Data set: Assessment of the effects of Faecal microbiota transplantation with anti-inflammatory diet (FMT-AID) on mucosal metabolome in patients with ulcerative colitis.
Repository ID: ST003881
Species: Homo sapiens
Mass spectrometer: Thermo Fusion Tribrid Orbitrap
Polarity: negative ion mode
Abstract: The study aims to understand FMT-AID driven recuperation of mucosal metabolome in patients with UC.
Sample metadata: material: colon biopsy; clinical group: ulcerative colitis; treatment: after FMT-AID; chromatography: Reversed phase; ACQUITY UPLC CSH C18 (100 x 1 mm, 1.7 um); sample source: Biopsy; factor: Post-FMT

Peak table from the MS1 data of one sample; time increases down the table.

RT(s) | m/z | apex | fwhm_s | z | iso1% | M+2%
385 | 132.8677 | 1.3e4 | 78 | - | - | -
385 | 173.5394 | 1.2e4 | 9 | - | - | -
385 | 134.8648 | 9.1e3 | 85 | - | - | -
385 | 138.9801 | 9.0e3 | 249 | - | - | -
385 | 159.9792 | 7.4e3 | 78 | - | - | -
385 | 646.3061 | 7.4e3 | 7 | - | - | -
386 | 606.0748 | 6.2e4 | 224 | - | - | -
386 | 384.1667 | 1.4e4 | 9 | - | - | -
386 | 201.9062 | 6.0e3 | 23 | - | - | -
386 | 244.9479 | 5.6e3 | 18 | - | - | -
388 | 318.1461 | 1.6e4 | 11 | - | - | -
388 | 251.0675 | 9.3e3 | 7 | - | - | -
388 | 333.1128 | 6.6e3 | 18 | - | - | -
388 | 263.1403 | 6.6e3 | 9 | - | - | -
388 | 279.8568 | 5.9e3 | 12 | - | - | -
388 | 426.0224 | 5.6e3 | 20 | - | - | -
390 | 210.0408 | 7.0e4 | 71 | - | - | -
390 | 902.4388 | 1.3e4 | 11 | - | - | -
390 | 268.8685 | 9.2e3 | 194 | - | - | -
390 | 139.0399 | 9.2e3 | 170 | - | - | -
390 | 465.5831 | 7.8e3 | 16 | - | - | -
390 | 203.0867 | 6.2e3 | 11 | - | - | -
390 | 190.8884 | 5.5e3 | 16 | - | - | -
390 | 356.8308 | 5.4e3 | 20 | - | - | -
392 | 178.9490 | 2.8e4 | 320 | - | - | -
392 | 275.1138 | 2.0e4 | 14 | - | - | -
392 | 173.5385 | 1.2e4 | 114 | - | - | -
392 | 241.0654 | 1.1e4 | 20 | - | - | -
392 | 237.0617 | 6.8e3 | 30 | - | - | -
392 | 90.9082 | 6.4e3 | 78 | - | - | -
392 | 325.9013 | 6.1e3 | 9 | - | - | -
393 | 458.0778 | 2.4e4 | 131 | - | - | -
393 | 421.8836 | 1.0e4 | 174 | - | - | -
393 | 159.1026 | 8.7e3 | 57 | - | - | -
393 | 311.9346 | 7.7e3 | 55 | - | - | -
393 | 100.9258 | 7.2e3 | 69 | - | - | -
393 | 333.0426 | 6.8e3 | 37 | - | - | -
393 | 316.1880 | 6.0e3 | 7 | - | - | -
395 | 607.0784 | 1.4e4 | 153 | - | - | -
395 | 192.0303 | 9.8e3 | 91 | - | - | -
395 | 439.0683 | 8.4e3 | 55 | - | - | -
395 | 150.9812 | 8.1e3 | 142 | - | - | -
395 | 211.0442 | 7.8e3 | 55 | - | - | -
395 | 286.9085 | 6.4e3 | 23 | - | - | -
395 | 225.1133 | 5.6e3 | 43 | - | - | -
397 | 758.8695 | 3.6e4 | 12 | 2 | 98 | -
397 | 312.1567 | 2.7e4 | 11 | - | - | -
397 | 428.2517 | 2.4e4 | 7 | - | - | -
397 | 148.0403 | 1.3e4 | 76 | - | - | -
397 | 289.9344 | 9.6e3 | 163 | - | - | -
397 | 143.9339 | 6.9e3 | 20 | - | - | -
397 | 167.0349 | 6.8e3 | 48 | - | - | -
399 | 224.0565 | 5.7e4 | 62 | - | - | -
399 | 450.0803 | 1.5e4 | 91 | 2 | 44 | -
399 | 194.0508 | 1.2e4 | 20 | - | - | -
399 | 180.0666 | 1.1e4 | 130 | - | - | -
399 | 431.2336 | 1.1e4 | 9 | - | - | -
399 | 391.9915 | 1.0e4 | 53 | - | - | -
399 | 174.9604 | 7.8e3 | 14 | - | - | -
399 | 300.1930 | 7.4e3 | 7 | - | - | -
399 | 154.9961 | 6.6e3 | 62 | - | - | -
401 | 818.8908 | 1.9e4 | 7 | - | - | -
401 | 176.9603 | 1.9e4 | 311 | - | - | -
401 | 661.7825 | 1.8e4 | 9 | 2 | 70 | -
401 | 263.0368 | 1.4e4 | 39 | - | - | -
401 | 211.9181 | 1.3e4 | 181 | - | - | -
401 | 385.8738 | 1.3e4 | 162 | - | - | -
401 | 194.0406 | 1.0e4 | 34 | - | - | -
401 | 252.9035 | 8.6e3 | 169 | - | - | -
401 | 324.0374 | 6.4e3 | 27 | - | - | -
402 | 279.0236 | 7.2e4 | 51 | 1 | 11 | -
402 | 175.9594 | 4.1e4 | 322 | - | - | -
402 | 91.0132 | 4.0e4 | 14 | - | - | -
402 | 387.2252 | 3.3e4 | 11 | - | - | -
402 | 90.9932 | 3.2e4 | 7 | - | - | -
402 | 162.9338 | 1.0e4 | 85 | - | - | -
402 | 327.0724 | 8.5e3 | 27 | - | - | -
402 | 142.9248 | 8.3e3 | 66 | - | - | -
402 | 116.9425 | 7.7e3 | 66 | - | - | -
402 | 174.9820 | 6.1e3 | 41 | - | - | -
402 | 153.0031 | 5.9e3 | 18 | - | - | -
404 | 188.0928 | 3.9e4 | 11 | - | - | -
404 | 178.0509 | 3.0e4 | 11 | - | - | -
404 | 109.0293 | 7.3e3 | 46 | - | - | -
404 | 164.0716 | 6.1e3 | 57 | - | - | -
406 | 149.0243 | 3.6e4 | 14 | - | - | -
406 | 181.0482 | 3.1e4 | 9 | - | - | -
406 | 324.0040 | 2.2e4 | 44 | - | - | -
406 | 376.1516 | 2.0e4 | 7 | - | - | -
406 | 664.3793 | 1.8e4 | 9 | - | - | -
406 | 233.1032 | 1.4e4 | 14 | - | - | -
406 | 176.9520 | 1.0e4 | 300 | - | - | -
406 | 632.2250 | 8.7e3 | 14 | - | - | -
406 | 174.9605 | 8.4e3 | 32 | - | - | -
406 | 143.9351 | 7.8e3 | 41 | - | - | -
406 | 184.9930 | 7.5e3 | 27 | - | - | -
406 | 137.0355 | 7.5e3 | 36 | - | - | -
406 | 177.0192 | 6.3e3 | 14 | - | - | -
406 | 406.9560 | 5.7e3 | 27 | - | - | -
408 | 118.0409 | 5.2e4 | 20 | - | - | -
408 | 338.9685 | 2.5e4 | 48 | - | - | -
408 | 218.9824 | 2.0e4 | 268 | - | - | -
408 | 683.4468 | 1.2e4 | 7 | - | - | -
408 | 458.5793 | 7.3e3 | 41 | - | - | -
408 | 121.9439 | 7.0e3 | 82 | - | - | -
408 | 195.9891 | 6.0e3 | 27 | - | - | -
409 | 129.9756 | 8.4e4 | 295 | - | - | -
409 | 228.9603 | 1.5e4 | 222 | - | - | -
409 | 209.0850 | 1.4e4 | 9 | - | - | -
409 | 326.2088 | 1.4e4 | 7 | - | - | -
409 | 261.1247 | 1.1e4 | 44 | - | - | -
409 | 222.9501 | 1.0e4 | 64 | - | - | -
409 | 195.0430 | 8.0e3 | 36 | - | - | -
409 | 398.0084 | 7.6e3 | 37 | - | - | -
409 | 330.9209 | 5.9e3 | 21 | - | - | -
409 | 130.9835 | 5.0e3 | 12 | - | - | -
411 | 256.9553 | 3.0e4 | 224 | - | - | -
411 | 531.2788 | 2.3e4 | 9 | - | - | -
411 | 330.0210 | 1.7e4 | 50 | - | - | -
411 | 502.1182 | 9.0e3 | 50 | - | - | -
411 | 259.1189 | 8.1e3 | 64 | - | - | -
411 | 218.9635 | 7.5e3 | 76 | - | - | -
411 | 291.1452 | 7.5e3 | 14 | - | - | -
411 | 401.2043 | 7.5e3 | 7 | - | - | -
411 | 238.9969 | 6.9e3 | 30 | - | - | -
411 | 196.0615 | 6.9e3 | 14 | - | - | -
411 | 127.0036 | 6.5e3 | 36 | - | - | -
411 | 222.9473 | 5.3e3 | 16 | - | - | -
413 | 150.0559 | 5.3e4 | 48 | - | - | -
413 | 259.1301 | 2.3e4 | 11 | - | - | -
413 | 333.1129 | 2.1e4 | 7 | - | - | -
413 | 238.9129 | 1.8e4 | 98 | - | - | -
413 | 252.0047 | 1.1e4 | 60 | - | - | -
413 | 240.0515 | 7.8e3 | 55 | - | - | -
413 | 446.5641 | 5.9e3 | 9 | - | - | -
413 | 163.9413 | 5.7e3 | 20 | - | - | -
415 | 146.9232 | 3.5e4 | 9 | - | - | -
415 | 438.5666 | 2.3e4 | 78 | - | - | -
415 | 215.0926 | 1.6e4 | 32 | - | - | -
415 | 293.9713 | 1.3e4 | 59 | - | - | -
415 | 203.0925 | 9.7e3 | 14 | - | - | -
415 | 194.0155 | 8.0e3 | 46 | - | - | -
417 | 510.1532 | 2.0e4 | 12 | - | - | -
417 | 324.5293 | 1.1e4 | 188 | - | - | -
417 | 194.0761 | 9.6e3 | 30 | - | - | -
417 | 326.9037 | 9.3e3 | 178 | - | - | -
417 | 213.0769 | 8.0e3 | 12 | - | - | -
417 | 257.1033 | 5.5e3 | 11 | - | - | -
418 | 154.0145 | 1.9e4 | 82 | - | - | -
418 | 406.1358 | 1.4e4 | 112 | - | - | -
418 | 344.1829 | 1.1e4 | 9 | - | - | -
418 | 168.9906 | 7.5e3 | 11 | - | - | -
418 | 342.0598 | 7.4e3 | 107 | - | - | -
420 | 125.0355 | 1.2e4 | 327 | - | - | -
422 | 314.1723 | 5.1e4 | 11 | - | - | -
422 | 394.1622 | 4.7e4 | 12 | 1 | 23 | -
422 | 91.0130 | 4.6e4 | 14 | - | - | -
422 | 90.9933 | 3.2e4 | 12 | - | - | -
422 | 316.1880 | 2.6e4 | 9 | - | - | -
422 | 325.5372 | 1.3e4 | 75 | - | - | -
422 | 662.3728 | 1.3e4 | 7 | - | - | -
422 | 89.0336 | 1.2e4 | 96 | - | - | -
422 | 141.0556 | 1.1e4 | 423 | - | - | -
422 | 85.0293 | 7.3e3 | 53 | - | - | -
422 | 183.0299 | 7.0e3 | 32 | - | - | -
422 | 320.8865 | 6.9e3 | 14 | - | - | -
422 | 306.0767 | 6.3e3 | 55 | - | - | -
424 | 363.1200 | 1.5e4 | 9 | - | - | -
424 | 306.9378 | 1.4e4 | 107 | - | - | -
424 | 784.4948 | 1.4e4 | 7 | - | - | -
424 | 256.0763 | 1.2e4 | 11 | - | - | -
424 | 557.1924 | 9.8e3 | 11 | - | - | -
424 | 319.1400 | 7.8e3 | 20 | - | - | -
424 | 171.9469 | 7.3e3 | 75 | - | - | -
424 | 212.9976 | 6.8e3 | 14 | - | - | -
425 | 91.0133 | 4.3e4 | 20 | - | - | -
425 | 241.0653 | 4.3e4 | 14 | - | - | -
425 | 358.1986 | 1.8e4 | 9 | - | - | -
425 | 258.0385 | 1.6e4 | 7 | - | - | -
425 | 547.2889 | 1.5e4 | 7 | - | - | -
425 | 305.0183 | 6.8e3 | 21 | - | - | -
425 | 179.0713 | 6.6e3 | 16 | - | - | -
425 | 68.9955 | 6.3e3 | 32 | - | - | -
425 | 224.9994 | 6.0e3 | 14 | - | - | -
425 | 151.0226 | 5.4e3 | 14 | - | - | -
425 | 112.9885 | 5.2e3 | 23 | - | - | -
427 | 615.3475 | 6.5e4 | 9 | 1 | 36 | -
427 | 146.9232 | 3.7e4 | 14 | - | - | -
427 | 193.0142 | 1.8e4 | 55 | - | - | -
427 | 233.0069 | 1.3e4 | 34 | - | - | -
427 | 209.0456 | 6.6e3 | 11 | - | - | -
429 | 401.2408 | 2.0e4 | 7 | - | - | -
429 | 731.8325 | 1.3e4 | 20 | 2 | 90 | -
429 | 201.0769 | 9.8e3 | 18 | - | - | -
429 | 395.1925 | 8.7e3 | 27 | - | - | -
429 | 90.9972 | 8.6e3 | 14 | - | - | -
429 | 352.8538 | 7.1e3 | 16 | - | - | -
429 | 197.9024 | 5.7e3 | 20 | - | - | -
431 | 158.0822 | 8.9e4 | 25 | - | - | -
431 | 586.2518 | 3.0e4 | 7 | - | - | -
431 | 421.1369 | 1.7e4 | 7 | - | - | -
431 | 290.1148 | 8.7e3 | 16 | - | - | -
431 | 254.0544 | 8.5e3 | 16 | - | - | -
431 | 784.1504 | 6.8e3 | 60 | - | - | -
431 | 132.0123 | 6.7e3 | 25 | - | - | -
431 | 104.0206 | 6.1e3 | 12 | - | - | -
431 | 339.8779 | 5.4e3 | 16 | - | - | -
433 | 366.1309 | 4.2e4 | 18 | 1 | 16 | -
433 | 401.2044 | 2.6e4 | 9 | - | - | -
433 | 285.1709 | 2.0e4 | 9 | - | - | -
433 | 384.1666 | 1.8e4 | 11 | - | - | -
433 | 269.1145 | 1.1e4 | 12 | - | - | -
433 | 200.9863 | 6.4e3 | 30 | - | - | -
433 | 320.1254 | 6.4e3 | 11 | - | - | -
434 | 373.2094 | 2.8e4 | 7 | - | - | -
434 | 200.0353 | 2.7e4 | 14 | - | - | -
434 | 257.1032 | 8.9e3 | 16 | - | - | -
434 | 393.1881 | 8.1e3 | 44 | - | - | -
434 | 115.0206 | 6.4e3 | 41 | - | - | -
434 | 174.9303 | 6.3e3 | 12 | - | - | -
436 | 278.1148 | 4.0e4 | 7 | - | - | -
436 | 144.0454 | 3.8e4 | 32 | - | - | -
436 | 735.3796 | 3.3e4 | 7 | - | - | -
436 | 216.0490 | 1.2e4 | 12 | - | - | -
436 | 240.0515 | 7.3e3 | 28 | - | - | -
438 | 536.3205 | 8.5e4 | 9 | 1 | 27 | -
438 | 199.0588 | 3.5e4 | 14 | - | - | -
438 | 528.2291 | 2.2e4 | 9 | - | - | -
438 | 495.2099 | 2.2e4 | 9 | - | - | -
438 | 502.2522 | 1.5e4 | 11 | - | - | -
438 | 336.1204 | 1.3e4 | 30 | - | - | -
438 | 448.1463 | 8.7e3 | 39 | - | - | -
438 | 102.9486 | 5.5e3 | 14 | - | - | -
440 | 348.1567 | 7.7e4 | 11 | 1 | 18 | -
440 | 746.3375 | 3.5e4 | 11 | 1 | 40 | -
440 | 186.0771 | 1.6e4 | 57 | - | - | -
441 | 276.0992 | 1.4e4 | 16 | - | - | -
441 | 167.0349 | 1.1e4 | 44 | - | - | -
441 | 351.1662 | 7.1e3 | 14 | - | - | -
441 | 427.2190 | 6.2e3 | 14 | - | - | -
441 | 150.9820 | 6.0e3 | 20 | - | - | -
441 | 566.0514 | 5.9e3 | 21 | - | - | -
441 | 416.1442 | 5.7e3 | 7 | - | - | -
443 | 243.1351 | 1.1e4 | 14 | - | - | -
443 | 349.1506 | 8.7e3 | 30 | - | - | -
443 | 242.0673 | 5.2e3 | 14 | - | - | -
445 | 174.9514 | 1.9e4 | 268 | - | - | -
445 | 203.0925 | 1.7e4 | 7 | - | - | -
445 | 436.1728 | 1.7e4 | 12 | - | - | -
445 | 506.1894 | 1.1e4 | 12 | - | - | -
445 | 175.0975 | 8.1e3 | 9 | - | - | -
445 | 240.0338 | 5.4e3 | 12 | - | - | -
447 | 445.2129 | 2.8e4 | 7 | - | - | -
447 | 208.0615 | 2.7e4 | 39 | - | - | -
447 | 221.0104 | 1.2e4 | 224 | - | - | -
447 | 392.1651 | 1.2e4 | 12 | - | - | -
447 | 208.0544 | 8.1e3 | 76 | - | - | -
449 | 248.1042 | 2.9e4 | 7 | - | - | -
449 | 172.0978 | 2.6e4 | 46 | - | - | -
449 | 289.1295 | 1.9e4 | 12 | - | - | -
449 | 843.4952 | 1.6e4 | 7 | - | - | -
449 | 271.9295 | 9.6e3 | 156 | - | - | -
449 | 232.9319 | 6.6e3 | 14 | - | - | -
449 | 207.0682 | 6.3e3 | 12 | - | - | -
450 | 247.1188 | 9.0e4 | 11 | 1 | 12 | -
450 | 261.0981 | 8.3e4 | 9 | - | - | -
450 | 192.0666 | 7.9e4 | 12 | 1 | 12 | -
450 | 211.0612 | 3.7e4 | 9 | - | - | -
450 | 233.0432 | 2.9e4 | 11 | - | - | -
450 | 300.1930 | 1.9e4 | 14 | - | - | -
450 | 130.9288 | 8.9e3 | 73 | - | - | -
450 | 114.0559 | 7.3e3 | 62 | - | - | -
450 | 298.0966 | 7.0e3 | 7 | - | - | -
450 | 260.0542 | 6.6e3 | 11 | - | - | -
450 | 184.9930 | 6.2e3 | 20 | - | - | -
450 | 240.9029 | 5.4e3 | 21 | - | - | -
452 | 319.0956 | 4.9e4 | 16 | 1 | 16 | 28
452 | 275.1040 | 4.3e4 | 12 | - | - | -
452 | 146.9232 | 4.0e4 | 32 | - | - | -
452 | 473.2256 | 2.1e4 | 7 | - | - | -
452 | 308.1253 | 1.6e4 | 16 | - | - | -
452 | 327.9213 | 5.9e3 | 20 | - | - | -
454 | 230.9559 | 6.3e4 | 250 | - | - | -
454 | 340.2244 | 3.5e4 | 9 | - | - | -
454 | 499.1401 | 2.8e4 | 9 | 1 | 25 | -
454 | 280.9384 | 2.1e4 | 124 | - | - | -
454 | 346.1146 | 1.3e4 | 14 | - | - | -
454 | 349.9068 | 1.2e4 | 126 | - | - | -
454 | 543.2786 | 1.2e4 | 7 | - | - | -
454 | 456.1780 | 9.9e3 | 7 | - | - | -
454 | 373.1507 | 8.9e3 | 16 | - | - | -
454 | 270.9710 | 8.0e3 | 73 | - | - | -
454 | 558.2933 | 7.2e3 | 9 | - | - | -
454 | 150.9827 | 6.1e3 | 12 | - | - | -
456 | 209.0456 | 3.0e4 | 12 | - | - | -
456 | 314.2087 | 1.3e4 | 12 | - | - | -
456 | 442.2310 | 1.1e4 | 7 | - | - | -
456 | 132.9483 | 7.4e3 | 43 | - | - | -
456 | 132.0123 | 6.5e3 | 39 | - | - | -
456 | 130.9835 | 6.0e3 | 25 | - | - | -
456 | 174.9298 | 5.6e3 | 11 | - | - | -
457 | 275.1138 | 6.2e4 | 11 | - | - | -
457 | 261.1345 | 6.2e4 | 12 | - | - | -
457 | 91.0132 | 4.8e4 | 37 | - | - | -
457 | 689.3156 | 1.7e4 | 9 | - | - | -
457 | 207.0136 | 1.0e4 | 21 | - | - | -
457 | 176.0353 | 6.6e3 | 28 | - | - | -
459 | 90.9935 | 4.5e4 | 12 | - | - | -
459 | 322.1145 | 3.7e4 | 210 | - | - | -
459 | 91.0138 | 2.4e4 | 14 | - | - | -
459 | 204.0666 | 1.6e4 | 9 | - | - | -
459 | 357.2145 | 1.1e4 | 14 | - | - | -
459 | 89.0149 | 1.1e4 | 94 | - | - | -
459 | 112.9719 | 9.2e3 | 60 | - | - | -
459 | 90.9974 | 9.2e3 | 14 | - | - | -
459 | 195.9891 | 7.0e3 | 28 | - | - | -
459 | 213.1133 | 6.1e3 | 27 | - | - | -
461 | 283.1189 | 7.6e4 | 16 | 1 | 14 | -
461 | 674.3735 | 4.8e4 | 7 | 1 | 27 | -
461 | 199.0976 | 3.8e4 | 16 | - | - | -
461 | 152.9784 | 3.8e4 | 297 | - | - | -
461 | 393.1769 | 1.5e4 | 20 | - | - | -
461 | 206.0823 | 1.4e4 | 11 | - | - | -
461 | 209.0931 | 1.3e4 | 12 | - | - | -
461 | 425.2033 | 1.1e4 | 28 | - | - | -
461 | 320.9533 | 6.6e3 | 25 | - | - | -
463 | 348.1930 | 3.4e4 | 9 | - | - | -
463 | 182.9886 | 2.2e4 | 55 | - | - | -
463 | 196.9854 | 1.8e4 | 27 | - | - | -
463 | 358.1986 | 1.5e4 | 12 | - | - | -
463 | 431.2301 | 1.0e4 | 11 | - | - | -
463 | 192.9934 | 9.0e3 | 66 | - | - | -
463 | 330.0210 | 7.1e3 | 11 | - | - | -
463 | 147.0450 | 6.6e3 | 16 | - | - | -
463 | 85.0293 | 6.6e3 | 9 | - | - | -
465 | 247.0825 | 4.0e4 | 11 | - | - | -
465 | 157.0505 | 3.2e4 | 267 | - | - | -
465 | 338.1724 | 2.7e4 | 9 | - | - | -
465 | 135.0450 | 1.4e4 | 178 | - | - | -
465 | 247.0225 | 1.1e4 | 11 | - | - | -
465 | 372.2143 | 1.0e4 | 12 | - | - | -
465 | 391.1988 | 9.6e3 | 7 | - | - | -
465 | 392.1830 | 9.4e3 | 7 | - | - | -
465 | 130.9288 | 8.8e3 | 21 | - | - | -
465 | 455.2138 | 6.6e3 | 9 | - | - | -
466 | 441.2357 | 1.5e4 | 14 | - | - | -
466 | 255.1352 | 1.4e4 | 14 | - | - | -
466 | 376.1516 | 1.3e4 | 34 | - | - | -
466 | 342.2400 | 1.0e4 | 18 | - | - | -
466 | 410.1571 | 1.0e4 | 9 | - | - | -
466 | 406.1986 | 1.0e4 | 7 | - | - | -
466 | 439.0681 | 7.0e3 | 18 | - | - | -
466 | 319.1401 | 6.9e3 | 9 | - | - | -
466 | 174.9605 | 6.9e3 | 23 | - | - | -
468 | 90.9938 | 3.8e4 | 9 | - | - | -
468 | 263.0515 | 3.0e4 | 9 | - | - | -
468 | 257.0345 | 2.6e4 | 9 | - | - | -
468 | 111.0814 | 2.0e4 | 9 | - | - | -
468 | 189.0769 | 1.8e4 | 14 | - | - | -
468 | 364.1881 | 1.2e4 | 11 | - | - | -
468 | 228.9941 | 1.1e4 | 48 | - | - | -
468 | 102.9377 | 7.4e3 | 18 | - | - | -
468 | 418.0970 | 6.2e3 | 20 | - | - | -
468 | 252.9036 | 5.5e3 | 9 | - | - | -
468 | 146.0246 | 5.5e3 | 11 | - | - | -
470 | 138.0195 | 8.6e4 | 9 | - | - | -
470 | 724.3260 | 7.1e4 | 7 | 2 | 72 | -
470 | 528.7109 | 1.6e4 | 12 | 2 | 59 | -
470 | 625.3204 | 1.4e4 | 7 | - | - | -
470 | 270.0960 | 1.2e4 | 9 | - | - | -
470 | 196.0252 | 1.1e4 | 25 | - | - | -
470 | 544.2781 | 8.0e3 | 9 | - | - | -
470 | 305.0182 | 7.0e3 | 11 | - | - | -
470 | 184.9503 | 6.9e3 | 50 | - | - | -
472 | 334.1873 | 3.5e4 | 7 | - | - | -
472 | 157.0869 | 2.6e4 | 34 | - | - | -
472 | 427.2564 | 1.3e4 | 11 | - | - | -
472 | 456.1780 | 1.0e4 | 7 | - | - | -
472 | 340.1881 | 1.0e4 | 7 | - | - | -
472 | 132.0487 | 1.0e4 | 108 | - | - | -
472 | 202.9610 | 8.0e3 | 124 | - | - | -
472 | 245.1032 | 7.7e3 | 37 | - | - | -
473 | 90.9943 | 3.5e4 | 14 | - | - | -
473 | 443.2878 | 2.2e4 | 7 | - | - | -
473 | 397.2459 | 1.3e4 | 14 | - | - | -
473 | 266.5379 | 7.9e3 | 23 | - | - | -
473 | 497.3348 | 7.2e3 | 11 | - | - | -
473 | 116.9425 | 6.7e3 | 14 | - | - | -
473 | 438.9791 | 6.3e3 | 23 | - | - | -
475 | 352.1517 | 2.4e4 | 7 | - | - | -
475 | 423.1874 | 9.5e3 | 16 | - | - | -
475 | 419.1926 | 9.5e3 | 21 | - | - | -
475 | 113.0606 | 8.9e3 | 27 | - | - | -
475 | 253.0652 | 6.4e3 | 9 | - | - | -
475 | 174.9303 | 5.9e3 | 11 | - | - | -
475 | 339.8777 | 4.7e3 | 18 | - | - | -
477 | 90.9937 | 4.4e4 | 9 | - | - | -
477 | 271.0678 | 2.1e4 | 7 | - | - | -
477 | 222.9503 | 9.0e3 | 69 | - | - | -
477 | 247.1188 | 7.9e3 | 14 | - | - | -
